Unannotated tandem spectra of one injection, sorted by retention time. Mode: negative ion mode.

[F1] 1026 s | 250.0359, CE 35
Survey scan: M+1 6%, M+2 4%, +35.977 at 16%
BEGIN PEAKS
166.0530 <100>
79.9557 <4>
214.9254 <4>
END PEAKS

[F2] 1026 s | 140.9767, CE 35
BEGIN PEAKS
74.9923 <100>
75.9932 <7>
56.9943 <3>
140.9764 <2>
60.9919 <2>
END PEAKS

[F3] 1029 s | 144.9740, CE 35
BEGIN PEAKS
56.9944 <100>
100.9843 <22>
101.0597 <18>
60.9919 <15>
100.9249 <11>
83.0488 <10>
99.0419 <6>
107.9411 <5>
75.0818 <4>
END PEAKS

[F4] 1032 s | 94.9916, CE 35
BEGIN PEAKS
94.9915 <100>
76.9686 <51>
58.9705 <2>
END PEAKS

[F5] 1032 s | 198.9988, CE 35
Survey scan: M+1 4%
BEGIN PEAKS
128.9955 <100>
68.9943 <29>
58.9925 <22>
146.9861 <15>
154.9584 <9>
78.9576 <5>
176.9404 <4>
130.9912 <4>
132.9822 <2>
END PEAKS

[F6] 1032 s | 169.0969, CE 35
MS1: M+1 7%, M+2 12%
BEGIN PEAKS
169.0969 <100>
125.0954 <9>
71.0124 <7>
94.9915 <7>
135.0733 <6>
60.0076 <5>
68.8796 <4>
71.0804 <4>
END PEAKS

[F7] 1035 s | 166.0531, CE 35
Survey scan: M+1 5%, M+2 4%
BEGIN PEAKS
166.0529 <100>
79.9558 <37>
68.9943 <11>
122.9662 <6>
80.9637 <3>
140.9764 <3>
60.9917 <1>
END PEAKS

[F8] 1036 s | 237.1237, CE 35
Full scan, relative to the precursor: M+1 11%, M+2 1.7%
BEGIN PEAKS
237.1237 <100>
166.0531 <24>
193.1335 <16>
59.0124 <3>
94.9912 <3>
178.9289 <2>
99.1038 <2>
END PEAKS

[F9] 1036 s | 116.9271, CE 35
BEGIN PEAKS
116.9270 <100>
60.9917 <31>
73.0280 <20>
99.9242 <16>
72.9683 <8>
74.9923 <5>
90.9697 <3>
59.0123 <3>
115.0154 <2>
87.0040 <2>
87.9988 <2>
103.0445 <2>
END PEAKS

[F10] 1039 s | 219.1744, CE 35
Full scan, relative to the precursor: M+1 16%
BEGIN PEAKS
219.1746 <100>
94.9915 <1>
END PEAKS

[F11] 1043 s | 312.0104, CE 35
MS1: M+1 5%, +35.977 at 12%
BEGIN PEAKS
166.0530 <100>
79.9561 <8>
285.9377 <3>
246.9279 <3>
139.8398 <2>
END PEAKS

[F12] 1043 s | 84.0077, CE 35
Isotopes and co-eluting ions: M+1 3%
BEGIN PEAKS
64.5725 <100>
53.2956 <89>
END PEAKS

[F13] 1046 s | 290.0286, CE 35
BEGIN PEAKS
166.0530 <100>
79.9560 <5>
141.1252 <3>
233.1784 <3>
56.8902 <3>
63.0006 <3>
END PEAKS

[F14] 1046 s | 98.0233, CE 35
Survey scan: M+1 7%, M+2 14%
BEGIN PEAKS
98.0232 <100>
70.0283 <3>
68.9945 <3>
58.4482 <3>
57.8822 <3>
END PEAKS

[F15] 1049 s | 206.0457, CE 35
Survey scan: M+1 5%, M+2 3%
BEGIN PEAKS
166.0530 <100>
188.9379 <15>
74.9924 <9>
79.9558 <6>
162.9587 <5>
56.9944 <5>
140.9640 <4>
158.9750 <2>
END PEAKS

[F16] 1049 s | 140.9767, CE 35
BEGIN PEAKS
74.9923 <100>
56.9943 <7>
75.9931 <6>
60.9916 <5>
122.9659 <4>
END PEAKS

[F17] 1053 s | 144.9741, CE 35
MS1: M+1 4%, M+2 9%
BEGIN PEAKS
56.9944 <100>
100.9842 <15>
101.0594 <14>
60.9916 <10>
83.0485 <7>
99.0413 <6>
100.9243 <5>
74.9626 <4>
75.0139 <3>
59.0122 <3>
END PEAKS

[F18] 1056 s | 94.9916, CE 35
BEGIN PEAKS
94.9915 <100>
76.9685 <57>
58.9705 <2>
END PEAKS

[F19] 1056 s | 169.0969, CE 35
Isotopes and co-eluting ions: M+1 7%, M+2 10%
BEGIN PEAKS
169.0969 <100>
71.0123 <14>
125.0957 <7>
94.9912 <6>
72.0159 <5>
119.1497 <4>
99.9591 <4>
END PEAKS

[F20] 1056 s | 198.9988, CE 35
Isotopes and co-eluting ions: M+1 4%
BEGIN PEAKS
128.9954 <100>
68.9942 <29>
58.9924 <24>
146.9862 <16>
154.9587 <6>
78.9576 <4>
176.9409 <3>
END PEAKS

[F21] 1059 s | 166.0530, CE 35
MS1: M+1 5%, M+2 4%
BEGIN PEAKS
166.0529 <100>
79.9558 <37>
68.9943 <11>
122.9661 <11>
140.9766 <7>
60.9917 <3>
80.9637 <3>
56.9943 <1>
END PEAKS

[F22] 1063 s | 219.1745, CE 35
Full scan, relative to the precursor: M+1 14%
BEGIN PEAKS
219.1745 <100>
219.2555 <1>
219.1305 <1>
219.0817 <1>
END PEAKS

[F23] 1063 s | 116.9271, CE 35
BEGIN PEAKS
116.9270 <100>
60.9917 <35>
73.0281 <29>
99.9242 <16>
72.9681 <12>
74.9925 <3>
99.0070 <3>
59.0124 <3>
71.0484 <2>
102.8513 <2>
64.9640 <2>
85.9638 <2>
END PEAKS

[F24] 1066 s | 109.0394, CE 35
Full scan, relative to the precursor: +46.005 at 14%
BEGIN PEAKS
108.3512 <100>
END PEAKS

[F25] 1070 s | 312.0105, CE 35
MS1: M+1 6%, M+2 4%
BEGIN PEAKS
166.0529 <100>
79.9560 <6>
188.9384 <4>
166.0316 <2>
END PEAKS

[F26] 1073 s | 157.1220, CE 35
BEGIN PEAKS
90.9699 <100>
157.1220 <69>
113.0594 <5>
113.0956 <3>
74.9922 <3>
133.0161 <3>
END PEAKS

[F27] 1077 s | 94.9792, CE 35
BEGIN PEAKS
76.9685 <100>
94.9792 <76>
58.9706 <3>
END PEAKS

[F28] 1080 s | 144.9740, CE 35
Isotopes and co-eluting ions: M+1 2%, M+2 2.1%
BEGIN PEAKS
56.9944 <100>
100.9841 <22>
60.9917 <15>
99.0412 <6>
101.0595 <2>
END PEAKS

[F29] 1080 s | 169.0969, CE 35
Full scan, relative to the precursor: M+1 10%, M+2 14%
BEGIN PEAKS
169.0968 <100>
125.0961 <11>
71.0123 <7>
87.9425 <4>
68.9940 <4>
END PEAKS

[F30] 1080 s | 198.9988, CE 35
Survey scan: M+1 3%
BEGIN PEAKS
128.9954 <100>
68.9943 <31>
58.9925 <21>
146.9861 <14>
130.9908 <3>
129.0355 <2>
END PEAKS

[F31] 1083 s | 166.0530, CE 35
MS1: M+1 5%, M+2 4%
BEGIN PEAKS
166.0529 <100>
122.9661 <40>
79.9558 <37>
140.9766 <22>
68.9943 <18>
60.9917 <12>
56.9943 <4>
80.9636 <4>
96.9865 <1>
END PEAKS

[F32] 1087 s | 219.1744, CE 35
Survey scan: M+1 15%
BEGIN PEAKS
219.1745 <100>
219.0884 <1>
219.2515 <1>
219.2168 <1>
219.2106 <1>
219.2744 <1>
END PEAKS

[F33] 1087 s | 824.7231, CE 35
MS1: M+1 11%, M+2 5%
BEGIN PEAKS
612.7969 <100>
166.0528 <54>
506.8318 <40>
718.7699 <23>
188.9386 <20>
400.8661 <20>
731.7258 <18>
103.1276 <17>
249.1612 <17>
119.8944 <17>
111.1377 <16>
END PEAKS

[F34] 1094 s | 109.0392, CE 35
BEGIN PEAKS
104.0200 <100>
65.1024 <71>
75.1346 <71>
70.9147 <69>
55.1542 <62>
END PEAKS

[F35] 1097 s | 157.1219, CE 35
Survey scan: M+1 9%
BEGIN PEAKS
90.9699 <100>
157.1220 <82>
113.0593 <8>
133.0163 <3>
86.8828 <2>
155.1668 <2>
58.0886 <2>
145.0870 <2>
END PEAKS

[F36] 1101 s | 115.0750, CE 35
BEGIN PEAKS
71.0124 <100>
115.0751 <44>
68.9943 <15>
71.0488 <11>
59.9838 <11>
56.9945 <7>
59.0124 <6>
74.9923 <6>
87.0546 <5>
72.0432 <4>
51.0444 <3>
END PEAKS

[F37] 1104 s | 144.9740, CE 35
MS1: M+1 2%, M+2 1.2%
BEGIN PEAKS
56.9944 <100>
100.9841 <18>
60.9917 <14>
99.0413 <3>
END PEAKS

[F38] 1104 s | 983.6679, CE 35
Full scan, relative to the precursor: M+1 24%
BEGIN PEAKS
537.1255 <100>
477.3350 <87>
98.8681 <84>
135.9988 <81>
97.0786 <79>
236.7483 <72>
END PEAKS

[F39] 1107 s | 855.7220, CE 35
BEGIN PEAKS
831.5995 <100>
841.5631 <100>
486.5150 <92>
66.6448 <82>
215.6497 <75>
END PEAKS

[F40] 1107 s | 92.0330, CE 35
BEGIN PEAKS
92.0332 <100>
74.9892 <26>
75.9888 <25>
62.9968 <20>
END PEAKS

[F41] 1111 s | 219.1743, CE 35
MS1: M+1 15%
BEGIN PEAKS
219.1745 <100>
219.0870 <1>
219.1290 <1>
219.2492 <1>
END PEAKS

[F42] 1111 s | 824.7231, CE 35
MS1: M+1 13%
BEGIN PEAKS
612.7926 <100>
506.8329 <65>
707.8978 <29>
188.9398 <28>
166.0529 <27>
410.7000 <25>
343.1766 <23>
79.0478 <19>
END PEAKS

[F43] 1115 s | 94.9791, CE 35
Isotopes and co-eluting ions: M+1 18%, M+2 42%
BEGIN PEAKS
76.9686 <100>
94.9791 <79>
END PEAKS

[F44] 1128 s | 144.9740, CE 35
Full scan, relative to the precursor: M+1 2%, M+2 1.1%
BEGIN PEAKS
56.9944 <100>
100.9841 <21>
60.9917 <15>
99.0411 <6>
END PEAKS

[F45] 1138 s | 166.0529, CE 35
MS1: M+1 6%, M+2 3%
BEGIN PEAKS
166.0529 <100>
122.9661 <49>
79.9558 <36>
68.9943 <24>
140.9767 <23>
60.9917 <15>
56.9944 <5>
80.9637 <3>
96.9869 <1>
59.9837 <1>
114.9633 <1>
END PEAKS

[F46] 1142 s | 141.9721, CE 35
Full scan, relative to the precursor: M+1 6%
BEGIN PEAKS
60.9917 <100>
97.9822 <93>
78.9985 <60>
97.9635 <35>
75.9933 <28>
75.0755 <27>
END PEAKS

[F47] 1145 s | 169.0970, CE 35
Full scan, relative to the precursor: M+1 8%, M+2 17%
BEGIN PEAKS
169.0968 <100>
125.0958 <17>
52.0649 <7>
77.9993 <7>
END PEAKS

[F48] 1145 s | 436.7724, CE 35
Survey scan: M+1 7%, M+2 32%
BEGIN PEAKS
236.8604 <100>
72.9681 <4>
236.8847 <3>
254.8707 <3>
236.8228 <2>
END PEAKS

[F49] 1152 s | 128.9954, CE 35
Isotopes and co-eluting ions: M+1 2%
BEGIN PEAKS
128.9954 <100>
58.9925 <96>
68.9943 <79>
85.0280 <16>
85.0647 <4>
101.0707 <3>
END PEAKS

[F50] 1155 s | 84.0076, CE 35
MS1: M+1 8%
BEGIN PEAKS
60.9914 <100>
79.7857 <74>
61.6233 <72>
63.1270 <66>
END PEAKS

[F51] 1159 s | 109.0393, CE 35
BEGIN PEAKS
91.2419 <100>
83.5806 <54>
102.4447 <44>
104.3696 <43>
96.2106 <43>
50.8713 <39>
62.9693 <38>
51.1306 <37>
END PEAKS

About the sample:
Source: Mus musculus
MS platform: Thermo Q Exactive Orbitrap
Genotype: Akita diabetic dam
Time: embryonic day 12
Material: fetal heart
Health: diabetic pregnancy (hyperglycemic)
Treatment: 13C-glucose infusion of dam for 3 hours
Sample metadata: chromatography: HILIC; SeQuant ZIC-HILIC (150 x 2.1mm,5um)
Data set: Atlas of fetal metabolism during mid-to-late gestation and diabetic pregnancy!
